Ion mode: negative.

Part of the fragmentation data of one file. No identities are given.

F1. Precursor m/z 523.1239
- 186.0365 7
- 174.0343 10
- 173.0269 100
- 145.0317 11

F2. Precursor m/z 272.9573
- 158.9797 44
- 114.9894 100
- 110.9785 7

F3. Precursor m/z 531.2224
- 258.0588 5
- 245.0161 2
- 205.1267 3
- 181.0188 2
- 163.0411 11
- 148.9317 2
- 145.0312 100
- 133.0589 3
- 119.0988 3
- 119.0521 15
- 117.0340 21

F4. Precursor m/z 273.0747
- 229.0573 73
- 215.1812 11
- 187.0397 33
- 185.0669 15
- 171.0453 19
- 170.0395 59
- 165.0214 16
- 145.0294 76
- 142.0465 27
- 141.0363 72
- 137.0255 28
- 133.0307 13
- 119.0525 18
- 117.0366 100

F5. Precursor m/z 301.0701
- 257.0468 6
- 229.0546 100
- 215.0395 7
- 201.0621 6
- 187.0430 21
- 185.0608 12
- 171.0543 12
- 170.0417 25
- 145.0315 37
- 142.0503 15
- 141.0315 9
- 137.0235 19
- 118.0413 28
- 117.0346 24

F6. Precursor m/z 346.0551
- 192.0292 72
- 176.0407 28
- 176.0000 66
- 166.0534 39
- 163.0332 43
- 152.0379 100
- 150.0203 49
- 148.0425 35
- 136.0066 28
- 134.0270 41
- 124.0427 24
- 121.0313 29
- 110.0263 57
- 106.0307 40

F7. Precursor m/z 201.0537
- 201.0567 100
- 173.0674 8

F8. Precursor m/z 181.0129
- 176.8235 7
- 153.0223 100
- 149.1322 5
- 137.0198 5
- 111.0066 8

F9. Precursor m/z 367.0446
- 341.0728 13
- 297.0600 74
- 285.0617 12
- 269.0648 47
- 240.0603 25
- 201.0691 22
- 181.0184 12
- 173.0239 31
- 165.0220 59
- 153.0205 100
- 145.0318 88
- 137.0184 14
- 136.9902 28
- 111.0007 13

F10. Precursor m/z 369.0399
- 313.0571 24
- 297.0643 100
- 285.0610 12
- 269.0678 66
- 257.0551 4
- 241.0737 2
- 240.0672 8
- 229.0692 5
- 212.0694 5
- 201.0734 19
- 173.0277 7
- 165.0249 2
- 153.0374 11
- 145.0318 17

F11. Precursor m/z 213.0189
- 157.0345 3
- 129.0367 9
- 113.0425 14
- 101.0712 3
- 101.0417 100

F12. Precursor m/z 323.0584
- 181.0182 25
- 179.0015 14
- 165.0230 38
- 153.0180 65
- 152.0135 12
- 141.0214 24
- 139.0049 15
- 137.0286 43
- 136.9887 40
- 135.0168 17
- 124.0165 30
- 121.0226 12
- 111.0078 34
- 107.0154 100

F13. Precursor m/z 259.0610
- 157.0337 9
- 141.0347 3
- 129.0439 18
- 113.0396 12
- 101.0418 100

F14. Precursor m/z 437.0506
- 305.0536 50
- 289.0269 29
- 277.0497 42
- 261.0611 43
- 249.0598 46
- 237.0233 87
- 235.0407 31
- 232.0564 38
- 221.0611 21
- 219.0485 32
- 218.0402 23
- 209.0277 100
- 201.0235 18
- 195.0467 20

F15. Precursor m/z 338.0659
- 292.8222 9
- 209.0574 13
- 183.0384 100
- 172.0453 21
- 168.0486 12
- 159.0501 19
- 158.0383 42
- 157.0306 9
- 152.0462 17
- 152.0314 10
- 145.0313 64
- 129.0334 30
- 110.0275 10
- 101.0370 21

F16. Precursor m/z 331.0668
- 331.0706 21
- 313.0572 7
- 273.0699 8
- 273.0480 11
- 258.0724 16
- 257.0631 6
- 245.0682 6
- 230.0814 8
- 201.0785 9
- 179.0376 21
- 173.0316 8
- 161.0261 16
- 145.0329 100
- 101.0394 10

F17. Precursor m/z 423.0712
- 335.0669 27
- 289.0576 33
- 263.0426 58
- 261.0700 64
- 247.0430 88
- 236.0551 98
- 232.0580 38
- 219.0433 28
- 217.0708 25
- 208.0591 43
- 195.0485 45
- 177.0197 40
- 173.0296 85
- 145.0347 100

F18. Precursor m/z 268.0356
- 211.0425 100
- 210.0355 35
- 183.0502 40
- 179.0035 32
- 171.0524 37
- 167.0496 55
- 137.0287 22
- 130.0433 24
- 117.0332 68
- 116.0285 46
- 107.0150 84

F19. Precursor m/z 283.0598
- 268.0438 52
- 267.0351 14
- 239.0386 59
- 211.0436 100
- 210.0346 13
- 195.0521 26
- 183.0481 44
- 171.0484 27
- 167.0537 31
- 151.0055 39
- 133.0298 12
- 130.0448 12
- 117.0353 49
- 107.0141 68

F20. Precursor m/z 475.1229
- 188.0615 2
- 179.0310 2
- 167.1506 4
- 167.0738 2
- 167.0376 100
- 151.0023 3
- 149.0277 4
- 145.0349 20
- 125.0257 26
- 123.0457 77
- 119.0503 4
- 117.0346 4
- 107.0150 3
- 101.0237 2

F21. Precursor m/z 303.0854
- 273.0414 14
- 270.2075 20
- 255.0154 16
- 229.0546 13
- 201.0556 27
- 187.0439 11
- 179.0368 81
- 173.0656 13
- 163.0038 25
- 161.0243 100
- 158.0398 52
- 157.0252 11
- 133.0281 32
- 123.0493 21

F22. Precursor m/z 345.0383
- 299.0769 29
- 289.0618 67
- 286.1160 13
- 286.0700 31
- 285.3485 13
- 271.0832 78
- 258.0773 23
- 256.0462 13
- 245.0692 100
- 219.0817 17
- 171.0472 26
- 158.0379 14
- 145.0259 23
- 101.0396 24

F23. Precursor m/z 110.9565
- 110.9591 100

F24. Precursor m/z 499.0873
- 336.0356 100
- 308.0374 73
- 292.0423 18
- 280.0433 9
- 264.0489 36
- 252.0498 18
- 248.0525 16
- 236.0523 23
- 235.0444 7
- 224.0524 17
- 221.0283 21
- 208.0549 17
- 197.0258 8
- 173.0258 18

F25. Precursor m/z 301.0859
- 299.0740 18
- 287.0771 18
- 286.0712 39
- 285.0671 76
- 271.0945 35
- 271.0835 100
- 258.0777 27
- 213.0786 16
- 195.0606 21
- 171.0478 31
- 145.0291 79
- 115.0595 24
- 101.1224 25
- 101.0434 50

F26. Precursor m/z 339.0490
- 236.0526 21
- 223.0461 39
- 221.0657 42
- 210.0357 100
- 197.0284 21
- 195.0483 33
- 183.0478 30
- 171.0477 24
- 167.0530 55
- 155.0529 44
- 153.0362 24
- 143.0516 22
- 127.0564 29
- 101.0399 21

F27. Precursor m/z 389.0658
- 299.0785 25
- 292.8153 8
- 286.0729 40
- 285.0630 12
- 282.0759 7
- 271.0836 100
- 258.0766 28
- 245.0629 9
- 243.0867 9
- 213.0743 13
- 171.0463 8
- 145.0317 19
- 115.0589 14
- 101.0421 17

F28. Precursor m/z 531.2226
- 205.1257 2
- 205.0563 3
- 183.0331 7
- 182.0218 4
- 173.0269 5
- 163.0431 10
- 161.0635 4
- 153.0965 2
- 145.0315 100
- 119.0503 14
- 117.0354 14

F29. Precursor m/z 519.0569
- 391.0816 11
- 335.0621 34
- 333.0556 10
- 323.0626 100
- 305.0583 23
- 280.0424 17
- 277.0523 12
- 265.0601 10
- 261.0718 15
- 247.0521 20
- 235.0471 16
- 195.0493 16
- 153.0211 19
- 141.0183 19

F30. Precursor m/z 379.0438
- 217.0119 4
- 194.0229 4
- 193.0184 51
- 173.0271 65
- 150.1764 2
- 148.0175 5
- 145.0318 100
- 137.1357 2
- 137.0215 8
- 124.0171 2
- 121.0295 2
- 109.0316 5
- 108.0225 4
